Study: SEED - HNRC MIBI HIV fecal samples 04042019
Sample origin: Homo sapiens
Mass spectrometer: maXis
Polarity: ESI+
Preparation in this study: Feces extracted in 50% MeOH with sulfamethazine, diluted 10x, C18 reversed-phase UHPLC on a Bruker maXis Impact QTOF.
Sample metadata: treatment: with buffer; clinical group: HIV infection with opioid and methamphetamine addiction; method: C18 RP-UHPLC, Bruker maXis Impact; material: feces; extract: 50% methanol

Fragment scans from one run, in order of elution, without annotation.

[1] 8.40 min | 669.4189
#Ion m/z	INTENSITY
133.0849	4
327.2283	5
568.8461	4
667.9102	4
669.4185	100

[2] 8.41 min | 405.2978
#Ion m/z	INTENSITY
139.0073	6
293.1443	5
321.2067	13
339.2204	34
357.2303	5
360.3219	33
361.3283	8
405.2954	100

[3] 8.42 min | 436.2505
#Ion m/z	INTENSITY
377.2640	20
378.2716	6
433.2521	5
434.2643	4
436.2501	100

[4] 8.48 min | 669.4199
#Ion m/z	INTENSITY
117.0910	3
669.4199	100

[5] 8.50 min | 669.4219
#Ion m/z	INTENSITY
256.8235	3
396.2646	3
667.4021	5
669.4205	100

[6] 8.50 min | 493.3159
#Ion m/z	INTENSITY
292.1921	14
421.3286	8
493.3144	100

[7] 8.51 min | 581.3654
#Ion m/z	INTENSITY
184.8872	2
581.3662	100

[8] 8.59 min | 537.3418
#Ion m/z	INTENSITY
164.9240	4
282.2798	4
537.3402	100

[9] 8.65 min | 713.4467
#Ion m/z	INTENSITY
114.0205	5
117.0924	7
711.4500	14
713.4467	100

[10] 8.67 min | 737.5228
#Ion m/z	INTENSITY
133.0874	2
149.0953	2
184.8919	2
415.2957	2
679.3029	2
735.4702	2
737.5198	100

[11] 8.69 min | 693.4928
#Ion m/z	INTENSITY
226.2556	2
268.2767	3
690.4347	9
690.9351	4
691.4421	4
693.4963	100

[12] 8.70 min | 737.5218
#Ion m/z	INTENSITY
149.1002	5
414.3016	9
734.4434	6
737.5198	100

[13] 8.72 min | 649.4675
#Ion m/z	INTENSITY
80.9484	2
226.2527	7
233.1936	3
254.2118	4
268.2781	6
269.2770	2
277.2188	4
546.8425	6
547.3444	2
645.9161	2
646.4060	9
646.9064	7
647.4055	4
647.8970	1
649.4696	100

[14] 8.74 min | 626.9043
#Ion m/z	INTENSITY
121.1007	2
254.2143	3
298.2400	4
479.9971	3
524.8264	9
525.3293	8
541.0211	3
542.0106	5
623.0393	13
623.3952	3
623.8926	4
624.0397	37
624.3852	16
624.8940	12
625.0479	5
625.3994	100
626.9038	97

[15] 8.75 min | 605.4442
#Ion m/z	INTENSITY
93.0703	2
233.1924	2
254.2131	5
257.1330	2
298.2371	4
502.8134	2
503.3119	2
601.8882	2
602.3770	6
602.8800	6
603.3796	3
605.4448	100

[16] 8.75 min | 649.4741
#Ion m/z	INTENSITY
226.2542	14
268.2752	8
277.2208	8
645.8986	4
646.4007	9
646.9078	8
647.4258	5
649.4738	100

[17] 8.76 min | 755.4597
#Ion m/z	INTENSITY
89.0616	4
133.0908	5
177.1122	6
216.9259	7
233.1925	8
277.2198	8
333.2032	6
752.0032	5
752.5086	7
755.4649	100

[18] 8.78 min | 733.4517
#Ion m/z	INTENSITY
147.0814	3
184.0743	3
226.2518	3
233.1917	9
268.2809	3
277.2181	4
355.2111	3
355.7141	3
703.4431	4
703.9377	3
704.9563	2
730.9747	4
731.4774	4
733.4484	100

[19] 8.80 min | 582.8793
#Ion m/z	INTENSITY
254.2127	5
298.2418	3
407.2064	2
480.8021	11
481.3055	4
481.8073	1
482.3052	1
558.0220	1
580.3649	9
580.8673	6
581.3734	62
582.8777	100

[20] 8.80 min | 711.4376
#Ion m/z	INTENSITY
89.0611	1
121.0675	2
147.0824	2
165.0908	2
177.1160	2
233.1948	6
277.2196	1
278.2211	2
333.1990	2
355.2159	1
407.2061	2
451.2387	1
681.4277	2
681.9255	3
708.4683	1
708.9657	3
709.4652	3
711.4388	100

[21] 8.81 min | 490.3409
#Ion m/z	INTENSITY
208.0459	8
472.3294	100
473.3331	34
474.3299	8

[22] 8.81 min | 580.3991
#Ion m/z	INTENSITY
133.0858	9
163.1111	10
164.9251	12
233.1922	22
254.2155	48
277.2248	13
298.2459	19
451.2387	9
456.2779	9
480.8043	100
481.3051	55
481.8071	28
548.5202	11

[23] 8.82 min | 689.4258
#Ion m/z	INTENSITY
121.0668	1
147.0805	1
165.0940	1
233.1921	5
277.2215	2
278.2237	1
289.1752	1
311.1852	2
329.2474	1
333.2035	2
355.2218	1
407.2092	2
451.2411	1
495.2611	2
659.4107	1
686.4537	1
686.9414	1
689.4264	100

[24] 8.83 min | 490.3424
#Ion m/z	INTENSITY
208.0454	13
472.3317	100
473.3340	32
474.3336	8

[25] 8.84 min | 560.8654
#Ion m/z	INTENSITY
254.2134	4
298.2393	2
458.7861	7
459.2902	6
459.7923	2
460.2870	1
558.3530	2
558.8575	3
559.1343	2
559.3599	3
560.8655	100

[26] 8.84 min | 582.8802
#Ion m/z	INTENSITY
481.3022	6
558.0208	4
580.3669	5
580.8636	6
581.2656	2
581.3738	100
582.8794	33

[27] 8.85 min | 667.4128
#Ion m/z	INTENSITY
89.0629	1
121.0678	1
133.0884	1
147.0828	1
165.0952	2
233.1934	6
277.2201	5
289.1737	1
311.1897	1
333.1989	1
355.2151	2
407.2115	1
524.5095	1
637.4023	1
664.4711	1
664.9354	1
665.4397	1
667.4128	100

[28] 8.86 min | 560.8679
#Ion m/z	INTENSITY
183.1783	3
277.2202	5
458.7891	9
459.2880	6
459.7925	4
558.3538	5
558.8538	9
559.1434	12
560.8667	100

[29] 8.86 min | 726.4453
#Ion m/z	INTENSITY
87.0469	2
121.0673	2
133.0882	2
165.0926	3
233.1936	9
234.1978	2
277.2207	5
363.1877	3
407.2080	4
451.2448	4
495.2678	2
645.3894	3
646.3969	2
667.9256	2
713.4541	2
723.9718	2
724.4578	3
726.4451	100

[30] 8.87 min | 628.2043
#Ion m/z	INTENSITY
207.0335	5
223.0670	20
224.0672	4
225.0478	10
267.0024	8
281.0551	12
285.0148	14
297.0884	5
299.0662	16
341.0242	7
355.0759	43
356.0755	13
357.0728	8
359.0361	5
371.1104	10
429.0905	5
625.4033	100
626.4044	48

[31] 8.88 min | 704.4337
#Ion m/z	INTENSITY
121.0683	2
149.1011	1
165.0938	2
203.1183	1
233.1942	6
234.1978	1
259.2058	1
277.2215	7
363.1771	2
407.2130	2
451.2399	2
452.2419	1
495.2645	1
645.4066	2
667.4141	1
701.9481	1
702.4677	1
704.4331	100

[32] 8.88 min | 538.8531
#Ion m/z	INTENSITY
80.9497	3
281.3021	3
282.2857	6
309.2806	3
436.7776	3
536.3373	3
537.3494	100
538.8524	37

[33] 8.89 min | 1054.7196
#Ion m/z	INTENSITY
254.2154	4
255.2173	2
277.2321	1
298.2431	2
299.2468	1
852.5730	1
1033.7422	2
1034.7513	2
1035.7498	1
1050.6854	1
1051.7181	1
1054.7196	100

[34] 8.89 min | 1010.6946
#Ion m/z	INTENSITY
254.2158	4
255.2185	2
298.2398	1
299.2437	1
989.7124	1
990.7181	1
1010.6925	100

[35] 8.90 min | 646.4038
#Ion m/z	INTENSITY
89.0622	4
133.0893	7
135.0804	3
149.0979	4
165.0934	4
233.1970	10
234.2015	4
277.2210	5
289.1743	4
387.2578	3
407.2128	5
451.2327	3
495.2837	3
643.4208	5
646.4030	100

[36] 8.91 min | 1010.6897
#Ion m/z	INTENSITY
254.2143	4
255.2190	2
298.2437	1
299.2456	1
989.7206	1
990.7148	2
991.7217	1
1010.6917	100

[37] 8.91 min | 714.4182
#Ion m/z	INTENSITY
147.0833	3
159.1044	3
233.1935	10
277.2172	5
363.1835	4
407.2112	3
537.3444	3
581.3782	3
625.3947	2
669.4271	7
682.4208	12
682.9219	14
683.4236	5
694.5910	4
711.4490	3
711.9402	6
712.4165	3
714.4196	100

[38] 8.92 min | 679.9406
#Ion m/z	INTENSITY
121.0657	39
133.0867	19
165.0912	19
233.1930	100
259.2112	21
271.1583	22
277.2196	71
326.2108	17
363.1892	35
407.2126	26
451.2396	33
495.2629	22
625.3959	18
669.4230	25
677.4738	23

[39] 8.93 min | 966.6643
#Ion m/z	INTENSITY
254.2154	4
255.2185	2
298.2435	1
299.2484	1
945.6874	2
946.6871	1
966.6646	100

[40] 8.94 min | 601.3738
#Ion m/z	INTENSITY
121.0686	1
133.0899	1
147.0828	1
165.0933	1
233.1932	2
234.1940	1
266.2888	1
277.2212	2
311.1898	1
311.6949	1
333.2049	1
451.2387	1
495.2645	1
507.2986	1
509.2374	1
545.3094	1
599.4639	1
601.3725	100

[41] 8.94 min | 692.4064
#Ion m/z	INTENSITY
121.0671	3
165.0972	5
209.1255	3
233.1942	7
277.2224	7
355.2716	2
537.3405	2
625.3986	5
626.4119	3
660.4026	11
660.9069	8
661.4084	4
669.4286	7
689.4838	3
689.9059	4
690.3924	2
690.8929	3
692.4064	100

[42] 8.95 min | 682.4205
#Ion m/z	INTENSITY
89.0614	4
233.1931	4
495.2643	6
682.4175	100

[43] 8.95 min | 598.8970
#Ion m/z	INTENSITY
121.0693	65
149.0988	29
165.0956	31
233.1921	100
277.2254	90
503.5172	26
597.2819	31
597.3610	26

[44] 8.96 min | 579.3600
#Ion m/z	INTENSITY
121.0666	2
122.0710	1
135.0829	1
149.0983	1
165.0913	1
233.1945	2
234.1995	1
243.1195	1
277.2217	2
278.2233	1
289.1797	1
440.2481	1
451.2351	1
463.2787	1
465.2198	1
576.9043	1
579.3599	100

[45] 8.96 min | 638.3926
#Ion m/z	INTENSITY
121.0675	3
133.0884	1
149.0993	1
165.0934	1
211.1355	1
233.1935	4
234.2043	1
235.1334	1
277.2229	3
363.1905	1
407.2086	2
451.2404	2
625.4019	1
635.1603	1
635.5689	1
636.1591	1
636.4108	1
638.3922	100

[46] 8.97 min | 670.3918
#Ion m/z	INTENSITY
121.0695	2
147.0845	3
165.0931	3
233.1896	4
277.2285	2
363.1822	2
407.2119	3
451.2386	2
537.3489	2
581.3760	3
625.4020	6
626.4051	2
638.3885	10
638.8984	6
639.4000	5
667.9152	2
668.3969	2
670.3940	100

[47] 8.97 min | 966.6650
#Ion m/z	INTENSITY
166.0921	1
254.2158	5
255.2186	3
648.3834	1
945.6773	2
946.6837	1
962.6424	1
963.6390	3
964.6620	1
966.6653	100

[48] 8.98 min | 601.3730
#Ion m/z	INTENSITY
121.0652	6
165.0943	6
233.1900	4
277.2192	5
598.4646	4
599.4153	5
599.4677	7
601.3735	100

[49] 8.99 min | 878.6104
#Ion m/z	INTENSITY
254.2158	3
255.2180	1
298.2421	1
675.4598	1
857.6335	1
858.6388	1
878.6104	100

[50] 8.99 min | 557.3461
#Ion m/z	INTENSITY
103.0414	1
121.0668	1
165.0943	1
184.8936	1
233.1942	3
277.2193	1
325.1900	1
333.2035	1
463.2726	1
498.2922	1
507.3035	1
557.3465	100

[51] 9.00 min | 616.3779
#Ion m/z	INTENSITY
133.0882	1
147.0802	1
233.1938	3
277.2247	1
290.9291	1
331.9620	1
351.9612	1
393.9749	3
407.2111	2
413.9883	2
455.9971	3
475.9969	2
478.0014	4
495.2629	1
540.0154	9
558.0265	3
602.0300	1
616.3789	100

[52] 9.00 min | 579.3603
#Ion m/z	INTENSITY
89.0599	5
121.0664	4
133.0876	4
184.8915	6
233.1953	10
277.2218	9
576.4393	3
579.3587	100

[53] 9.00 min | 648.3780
#Ion m/z	INTENSITY
184.8895	3
233.1932	7
266.2901	19
267.2940	4
277.2221	5
278.2209	3
308.3090	10
309.3143	4
363.1888	3
581.3859	3
616.3855	10
616.8826	11
625.4007	5
645.4052	3
645.9149	3
646.3831	5
646.5493	3
648.3797	100

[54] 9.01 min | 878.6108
#Ion m/z	INTENSITY
254.2151	2
255.2198	2
298.2415	1
299.2456	1
857.6294	1
858.6364	1
878.6100	100

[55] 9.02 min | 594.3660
#Ion m/z	INTENSITY
121.0671	2
147.0844	1
149.1003	1
165.0980	2
233.1947	4
277.2224	2
310.3158	1
407.2115	2
493.3190	1
495.2560	1
502.5136	1
520.5239	2
537.3260	1
538.8028	1
562.5394	5
563.5333	1
581.3670	1
594.3646	100

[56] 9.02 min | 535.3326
#Ion m/z	INTENSITY
121.0659	3
165.0930	3
177.0577	3
184.8914	4
233.1913	6
277.2224	3
282.2845	5
283.2859	3
299.3152	3
346.7925	2
463.2733	2
495.3090	7
496.3127	2
519.4491	5
535.3330	100

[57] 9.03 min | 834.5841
#Ion m/z	INTENSITY
254.2160	1
255.2185	1
814.6059	1
834.5833	100

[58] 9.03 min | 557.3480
#Ion m/z	INTENSITY
165.0939	5
233.1954	8
236.2410	9
557.3450	100

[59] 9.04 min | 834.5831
#Ion m/z	INTENSITY
254.2149	2
255.2186	1
814.6104	1
834.5837	100

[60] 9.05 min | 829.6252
#Ion m/z	INTENSITY
226.2561	4
233.1947	4
254.2154	100
255.2193	15
268.2793	4
277.2205	7
298.2432	20
299.2463	3
342.2701	4
386.2971	4
430.3187	4
630.4294	15
631.4394	5
700.4738	3
812.5996	34
813.6029	16
814.6077	5
826.6620	2

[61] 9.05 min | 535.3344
#Ion m/z	INTENSITY
142.0267	5
184.8935	5
281.2978	6
282.2839	15
299.3038	8
361.1960	5
463.2643	6
495.3083	63
496.3085	7
519.4423	8
535.3300	100

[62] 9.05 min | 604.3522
#Ion m/z	INTENSITY
87.0440	3
121.0656	3
133.0878	4
233.1930	5
493.3126	3
563.3610	2
572.3508	4
572.8589	4
581.3730	5
604.3518	100

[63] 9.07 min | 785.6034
#Ion m/z	INTENSITY
233.1931	3
254.2154	100
255.2186	18
277.2209	6
298.2433	22
299.2465	4
342.2704	4
386.2989	3
430.3242	3
474.2765	3
586.4068	22
587.4097	6
656.4481	5
768.5759	34
769.5784	18
770.5765	4

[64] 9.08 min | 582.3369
#Ion m/z	INTENSITY
142.9435	4
164.9230	18
475.3079	4
493.3201	6
494.3211	5
579.3587	6
582.3408	100

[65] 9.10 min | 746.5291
#Ion m/z	INTENSITY
746.5297	100

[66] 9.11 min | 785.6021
#Ion m/z	INTENSITY
133.0891	3
164.9227	5
233.1940	5
254.2159	100
255.2196	19
277.2210	5
298.2428	24
299.2450	4
342.2716	4
386.2976	3
524.5175	5
586.4028	24
587.4050	9
656.4452	4
768.5710	31
769.5795	19
770.5874	6
783.5162	100

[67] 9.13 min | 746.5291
#Ion m/z	INTENSITY
254.2138	1
255.2184	1
746.5290	100

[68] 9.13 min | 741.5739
#Ion m/z	INTENSITY
164.9226	6
233.1914	3
254.2153	100
255.2183	19
277.2205	3
298.2419	16
299.2513	3
342.2698	3
386.2962	2
430.2496	3
430.3195	2
542.3785	25
543.3851	9
612.4222	5
724.5467	21
725.5496	12
726.5496	4
739.4859	4

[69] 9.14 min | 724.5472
#Ion m/z	INTENSITY
142.9392	5
164.9224	6
165.0933	4
233.1973	3
254.2153	100
255.2199	18
277.2214	6
298.2428	31
299.2445	5
342.2687	6
430.2476	6
542.3764	33
543.3839	14
544.3820	4
612.4196	4
613.4199	3
722.4866	3
724.5502	7

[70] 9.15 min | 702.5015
#Ion m/z	INTENSITY
449.2938	1
702.5018	100

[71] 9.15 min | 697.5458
#Ion m/z	INTENSITY
164.9249	2
233.1954	3
249.2085	2
254.2151	100
255.2179	17
277.2191	3
298.2426	19
299.2440	3
386.2195	4
431.2810	2
449.2919	5
498.3497	35
499.3542	11
568.3933	8
569.3982	2
680.5215	23
681.5214	16
682.5313	4

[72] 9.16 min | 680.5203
#Ion m/z	INTENSITY
121.0672	2
142.9407	17
164.9233	2
226.2190	4
233.1974	4
254.2151	100
255.2194	17
264.8493	3
298.2422	24
299.2447	6
342.2680	4
386.2237	8
498.3477	35
499.3529	15
500.3597	4
538.5232	4
568.3922	5
680.5157	6

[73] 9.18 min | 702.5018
#Ion m/z	INTENSITY
449.2971	1
702.5016	100

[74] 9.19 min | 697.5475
#Ion m/z	INTENSITY
164.9227	13
233.1925	5
254.2150	100
255.2184	24
277.2130	5
298.2438	14
299.2448	6
342.2721	4
449.2967	7
498.3492	39
499.3522	11
568.3960	12
680.4594	4
680.5165	14
681.5192	15
695.3798	4
695.4588	85
695.5453	6
